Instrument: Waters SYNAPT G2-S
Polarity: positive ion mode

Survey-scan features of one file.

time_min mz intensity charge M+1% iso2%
8.49 788.398 2.1e3 - - -
8.49 689.322 1.9e3 - - -
8.57 747.371 6.8e3 3 112 -
8.57 821.388 4.5e3 1 45 -
8.57 827.337 4.2e3 - - -
8.57 784.381 4.1e3 3 112 -
8.57 827.136 3.8e3 - - -
8.57 695.340 2.6e3 - - -
8.57 823.401 2.6e3 - - -
8.57 701.367 2.4e3 - - -
8.57 826.747 2.4e3 - - -
8.57 702.357 2.4e3 - - -
8.57 681.347 2.3e3 - - -
8.57 827.739 2.2e3 - - -
8.64 687.344 9.1e3 - - -
8.64 679.307 3.8e3 - - -
8.64 794.223 3.4e3 - - -
8.64 794.365 3.3e3 - - -
8.64 726.340 2.9e3 - - -
8.64 679.338 2.6e3 - - -
8.64 724.347 2.1e3 - - -
8.64 829.373 1.8e3 - - -
8.64 752.337 1.7e3 - - -
8.72 785.379 7.2e3 - - -
8.72 729.362 4.7e3 - - -
8.72 787.376 2.7e3 - - -
8.72 672.331 2.5e3 - - -
8.72 836.055 2.4e3 - - -
8.72 829.398 1.7e3 - - -
8.78 780.391 7.3e3 - - -
8.78 229.141 3.4e3 - - -
8.78 733.337 3.0e3 - - -
8.78 722.371 2.6e3 - - -
8.78 602.303 2.6e3 - - -
8.78 794.376 2.5e3 - - -
8.78 731.365 2.4e3 - - -
8.78 836.413 2.1e3 - - -
8.78 783.393 2.0e3 - - -
8.78 301.074 2.0e3 - - -
8.78 721.373 2.0e3 - - -
8.86 743.369 3.2e3 - - -
8.86 811.401 3.1e3 - - -
8.86 780.366 3.0e3 - - -
8.86 759.040 2.8e3 - - -
8.86 809.387 2.6e3 - - -
8.86 769.382 2.5e3 - - -
8.86 803.374 2.5e3 - - -
8.86 722.188 2.4e3 - - -
8.86 771.379 2.4e3 - - -
8.86 761.370 2.3e3 - - -
8.86 678.339 2.2e3 - - -
8.86 755.380 2.2e3 - - -
8.86 809.365 1.7e3 - - -
8.86 413.265 1.7e3 - - -
8.86 800.373 1.6e3 - - -
8.93 690.351 3.4e3 - - -
8.93 845.408 3.2e3 - - -
8.93 731.348 3.0e3 - - -
8.93 719.371 1.9e3 - - -
8.93 750.359 1.9e3 2 129 -
8.99 673.359 7.9e3 - - -
8.99 799.398 3.4e3 - - -
8.99 664.343 2.3e3 - - -
8.99 532.607 2.3e3 - - -
8.99 709.350 2.2e3 - - -
8.99 736.871 1.7e3 - - -
9.07 730.355 3.3e3 - - -
9.07 737.351 2.8e3 - - -
9.07 642.311 2.6e3 - - -
9.07 670.338 2.2e3 - - -
9.13 754.360 3.3e3 - - -
9.13 738.357 3.1e3 - - -
9.13 838.387 3.1e3 - - -
9.13 815.392 2.5e3 - - -
9.13 716.354 2.4e3 - - -
9.13 721.861 2.3e3 - - -
9.13 139.988 1.6e3 - - -
9.22 631.330 8.3e3 - - -
9.22 744.358 2.2e3 - - -
9.22 729.351 2.1e3 - - -
9.22 708.340 2.1e3 - - -
9.28 764.354 4.3e3 - - -
9.28 814.429 3.7e3 - - -
9.28 739.353 3.6e3 - - -
9.28 154.983 2.7e3 - - -
9.28 797.368 2.7e3 - - -
9.28 732.375 2.4e3 - - -
9.28 137.988 1.9e3 - - -
9.36 763.355 5.1e3 - - -
9.36 698.345 3.2e3 - - -
9.36 697.346 2.4e3 - - -
9.42 297.057 4.7e3 - - -
9.42 174.013 2.1e3 - - -
9.48 718.368 5.8e3 - - -
9.48 761.334 3.2e3 - - -
9.57 659.330 6.4e3 - - -
9.57 774.377 5.1e3 - - -
9.72 789.387 9.2e3 - - -
9.72 796.384 8.3e3 - - -
9.87 818.401 7.9e3 - - -
9.87 822.398 7.7e3 - - -
9.87 735.494 7.3e3 - - -
9.93 824.396 7.2e3 - - -
10.00 827.103 8.9e3 - - -
10.30 849.250 6.8e3 - - -
10.30 827.313 5.5e3 - - -
10.39 826.800 7.9e3 - - -
10.39 849.412 7.4e3 - - -
10.39 814.654 6.5e3 - - -
10.45 830.428 5.9e3 2 63 -
10.51 785.180 4.1e3 - - -
10.60 844.438 7.6e3 - - -
10.60 849.870 4.3e3 - - -
10.60 842.221 3.3e3 - - -
10.66 763.280 5.4e3 - - -
10.66 826.187 4.3e3 - - -
10.66 829.736 4.3e3 - - -
10.66 763.153 3.9e3 - - -
10.74 477.228 6.8e3 - - -
10.74 763.404 5.4e3 - - -
10.74 830.298 4.8e3 - - -
10.74 844.588 4.0e3 - - -
10.74 828.533 3.7e3 - - -
10.74 822.863 3.6e3 - - -
10.74 830.007 3.3e3 - - -
10.81 781.299 5.5e3 - - -
10.81 847.836 4.9e3 - - -
10.81 838.439 4.8e3 - - -
10.81 848.899 4.1e3 - - -
10.96 781.524 5.5e3 - - -
10.96 393.223 4.5e3 - - -
10.96 838.412 4.3e3 - - -
10.96 204.086 3.9e3 - - -
10.96 843.286 3.7e3 - - -
10.96 828.004 3.6e3 - - -
10.96 848.583 3.3e3 - - -
11.02 366.138 7.8e3 - - -
11.02 848.839 5.2e3 - - -
11.02 792.427 4.6e3 - - -
11.02 831.963 4.2e3 - - -
11.02 794.207 3.3e3 - - -
11.10 671.335 8.0e3 - - -
11.10 542.249 7.8e3 - - -
11.10 847.078 4.3e3 - - -
11.10 133.086 4.0e3 - - -
11.10 838.558 3.8e3 - - -
11.10 843.940 3.7e3 - - -
11.10 839.596 3.7e3 - - -
11.10 826.264 3.4e3 - - -
11.10 845.636 2.8e3 - - -
11.16 840.501 5.4e3 - - -
11.16 375.212 5.0e3 - - -
11.16 839.455 5.0e3 - - -
11.16 790.395 3.4e3 - - -
11.16 827.435 3.3e3 - - -
11.16 841.754 3.0e3 - - -
11.16 838.974 3.0e3 - - -
11.16 826.824 2.9e3 - - -
11.25 159.117 8.7e3 - - -
11.25 245.152 8.2e3 - - -
11.25 161.132 4.6e3 - - -
11.25 173.132 4.4e3 - - -
11.25 808.802 3.9e3 - - -
11.25 848.666 3.9e3 - - -
11.25 836.140 3.3e3 - - -
11.25 848.385 3.0e3 - - -
11.31 839.140 4.3e3 - - -
11.31 808.652 4.1e3 - - -
11.31 846.621 3.3e3 - - -
11.31 842.582 3.3e3 - - -
11.31 835.490 2.9e3 - - -
11.40 814.536 3.7e3 - - -
11.40 631.344 3.4e3 - - -
11.40 846.808 3.4e3 - - -
11.46 457.328 8.6e3 - - -
11.46 425.303 5.3e3 - - -
11.46 187.148 5.1e3 - - -
11.46 510.315 4.8e3 - - -
11.46 399.324 4.6e3 - - -
11.46 600.322 4.4e3 - - -
11.46 213.163 3.8e3 - - -
11.46 553.113 2.4e3 - - -
11.52 339.267 7.6e3 - - -
11.52 189.163 4.5e3 - - -
11.52 247.168 2.5e3 - - -
11.60 655.341 7.8e3 1 49 -
11.60 518.321 7.7e3 - - -
11.60 558.314 7.5e3 - - -
11.60 123.117 1.8e3 - - -
11.66 534.315 7.4e3 - - -
11.66 475.337 7.3e3 - - -
11.75 271.204 4.7e3 - - -
11.75 597.336 4.3e3 - - -
11.75 149.133 4.1e3 - - -
11.75 351.213 3.0e3 - - -
11.81 395.329 9.1e3 - - -
11.81 377.228 8.8e3 - - -
11.81 843.651 8.4e3 - - -
11.81 416.324 6.4e3 - - -
11.81 606.314 6.4e3 - - -
11.81 339.288 5.5e3 - - -
11.81 401.228 5.0e3 - - -
11.81 847.046 4.6e3 - - -
11.81 621.298 4.5e3 1 61 -
11.81 844.445 4.0e3 - - -
11.81 844.259 3.5e3 - - -
11.81 333.203 3.4e3 - - -
11.81 253.194 3.3e3 - - -
11.81 844.467 2.7e3 - - -
11.81 609.299 2.6e3 - - -
11.81 507.266 1.9e3 - - -
11.89 491.111 6.5e3 1 44 -
11.89 350.253 6.3e3 1 35 -
11.89 399.212 6.1e3 1 35 -
11.89 560.330 5.7e3 1 47 -
11.89 395.294 5.6e3 - - -
11.89 556.298 5.4e3 - - -
11.89 357.202 5.3e3 - - -
11.89 456.316 3.8e3 - - -
11.89 563.296 3.5e3 - - -
11.89 413.265 3.1e3 - - -
11.89 341.210 2.8e3 - - -
11.89 303.194 2.6e3 - - -
11.89 313.273 2.5e3 - - -
11.89 595.282 2.3e3 - - -
11.89 100.957 2.0e3 - - -
11.96 383.217 8.2e3 - - -
11.96 253.996 5.5e3 - - -
11.96 325.215 4.1e3 - - -
11.96 536.332 3.9e3 - - -
11.96 405.167 3.7e3 - - -
11.96 213.970 2.6e3 - - -
11.96 753.428 2.5e3 - - -
11.96 261.184 1.9e3 - - -
12.02 249.185 6.5e3 - - -
12.02 107.086 5.5e3 - - -
12.02 421.308 2.2e3 - - -
12.02 231.174 1.4e3 - - -
12.10 379.244 7.5e3 - - -
12.10 492.306 7.4e3 1 29 -
12.10 645.296 4.9e3 1 33 -
12.10 165.048 3.3e3 - - -
12.10 315.194 3.0e3 - - -
12.10 645.330 2.8e3 - - -
12.10 295.225 2.7e3 - - -
12.10 226.985 2.4e3 - - -
12.10 214.968 1.6e3 - - -
12.10 118.086 1.6e3 - - -
12.16 315.052 8.5e3 - - -
12.16 285.220 7.9e3 - - -
12.16 194.959 6.2e3 - - -
12.16 582.313 6.2e3 - - -
12.16 307.187 5.8e3 - - -
12.16 196.975 4.8e3 - - -
12.16 524.367 3.7e3 - - -
12.16 343.224 3.4e3 - - -
12.16 331.188 3.1e3 - - -
12.16 754.531 3.0e3 - - -
12.16 371.183 2.9e3 - - -
12.16 848.533 2.6e3 - - -
12.16 163.148 2.6e3 - - -
12.16 830.563 2.2e3 - - -
12.16 329.248 1.8e3 - - -
12.16 229.159 1.5e3 - - -
12.16 189.127 1.3e3 - - -
12.16 197.132 1.2e3 - - -
12.25 614.332 9.0e3 - - -
12.25 289.215 4.9e3 - - -
12.25 653.326 4.6e3 - - -
12.25 549.295 3.5e3 - - -
12.25 139.988 2.3e3 - - -
12.25 238.001 1.5e3 - - -
12.31 409.312 8.8e3 - - -
12.31 415.319 8.5e3 - - -
12.31 410.322 3.8e3 - - -
12.31 341.208 1.7e3 - - -
12.31 251.091 1.3e3 - - -
12.39 581.304 7.8e3 - - -
12.39 383.329 4.8e3 - - -
12.52 652.408 3.9e3 - - -
12.60 608.381 3.3e3 - - -
12.66 816.637 5.7e3 - - -
12.66 525.370 2.0e3 - - -
12.75 240.098 8.7e3 - - -
12.75 277.215 4.5e3 - - -
12.75 657.252 3.6e3 - - -
12.81 772.609 8.8e3 - - -
12.81 822.555 4.0e3 - - -
12.89 258.109 5.3e3 - - -
12.89 843.653 4.5e3 - - -
12.95 155.010 6.8e3 - - -
13.02 374.267 6.3e3 - - -
13.02 696.434 4.9e3 - - -
13.10 504.270 5.4e3 - - -
13.10 215.179 5.2e3 - - -
13.10 305.246 3.1e3 - - -
13.10 317.209 2.9e3 - - -
13.16 639.288 6.7e3 - - -
13.16 429.316 6.0e3 - - -
13.16 826.542 4.8e3 - - -
13.16 243.210 4.6e3 - - -
13.25 135.117 7.2e3 - - -
13.25 121.101 6.6e3 - - -
13.25 129.069 6.5e3 - - -
13.25 149.133 5.3e3 - - -
13.25 759.523 4.6e3 - - -
13.25 163.148 4.6e3 - - -
13.25 772.582 4.2e3 - - -
13.25 109.101 4.0e3 - - -
13.25 118.065 3.2e3 - - -
13.25 817.574 2.5e3 - - -
13.25 280.096 2.4e3 - - -
13.25 123.117 2.3e3 - - -
13.25 844.597 1.9e3 - - -
13.31 826.527 5.1e3 - - -
13.31 227.178 4.4e3 - - -
13.31 131.086 3.5e3 - - -
13.31 133.101 3.1e3 - - -
13.31 283.262 3.1e3 - - -
13.31 213.164 2.7e3 - - -
13.39 736.487 9.0e3 1 60 22
13.39 483.848 7.7e3 - - -
13.45 811.512 8.5e3 - - -
13.45 840.567 7.5e3 - - -
13.45 839.562 7.2e3 - - -
13.45 798.566 6.8e3 - - -
13.45 636.419 6.2e3 - - -
13.45 758.468 4.6e3 - - -
13.45 816.569 3.8e3 - - -
13.45 773.585 2.8e3 - - -
13.60 758.614 6.4e3 - - -
13.60 619.435 4.9e3 - - -
13.60 482.404 4.7e3 - - -
13.60 465.376 4.5e3 - - -
13.60 818.528 4.2e3 - - -
13.60 815.521 4.0e3 - - -
13.60 818.582 3.8e3 - - -
13.60 770.516 3.3e3 - - -
13.60 141.070 2.9e3 - - -
13.60 703.573 2.2e3 - - -
13.66 840.492 7.7e3 - - -
13.66 764.517 7.0e3 - - -
13.66 575.413 3.5e3 - - -
13.66 627.530 3.4e3 - - -
13.75 502.361 9.1e3 - - -
13.75 698.435 6.7e3 - - -
13.75 676.449 6.0e3 - - -
13.75 145.101 5.5e3 - - -
13.75 575.500 5.0e3 - - -
13.75 175.148 4.8e3 - - -
13.75 745.476 3.5e3 - - -
13.75 705.503 2.6e3 - - -
13.81 575.241 7.6e3 - - -
13.81 327.099 7.2e3 - - -
13.81 790.475 5.8e3 - - -
13.81 789.610 5.4e3 - - -
13.81 716.442 4.4e3 - - -
13.81 432.216 3.7e3 - - -
13.81 667.465 3.7e3 - - -
13.81 826.594 3.5e3 - - -
13.81 761.468 3.4e3 - - -
13.89 415.156 7.7e3 - - -
13.89 837.615 5.4e3 - - -
13.89 702.503 4.6e3 - - -
13.89 297.078 4.2e3 - - -
13.96 285.220 8.4e3 - - -
13.96 667.282 7.5e3 1 34 -
13.96 551.501 6.4e3 1 42 -
13.96 771.492 6.1e3 1 53 -
13.96 627.290 5.8e3 - - -
13.96 641.267 5.6e3 - - -
13.96 344.261 4.7e3 - - -
13.96 753.432 3.4e3 - - -
13.96 577.514 2.8e3 - - -
13.96 383.139 2.1e3 - - -
13.96 622.546 1.8e3 - - -
14.02 801.461 4.3e3 - - -
14.02 601.274 3.8e3 - - -
14.02 600.500 2.6e3 - - -
14.02 439.203 2.3e3 - - -
14.10 651.531 9.0e3 1 52 -
14.10 520.374 7.7e3 - - -
14.10 540.390 5.2e3 - - -
14.10 617.510 4.0e3 - - -
14.10 664.510 3.5e3 - - -
14.10 724.604 3.0e3 - - -
14.16 425.323 5.0e3 - - -
14.16 825.576 4.9e3 - - -
14.16 839.547 4.7e3 - - -
14.16 441.238 4.5e3 - - -
14.16 832.507 3.8e3 - - -
14.16 802.591 3.8e3 - - -
14.25 705.491 9.0e3 - - -
14.25 485.202 8.3e3 - - -
14.25 776.575 7.9e3 1 50 -
14.25 770.489 7.6e3 - - -
14.25 841.498 7.3e3 - - -
14.25 701.407 7.1e3 - - -
14.25 510.353 5.4e3 - - -
14.25 833.449 5.4e3 - - -
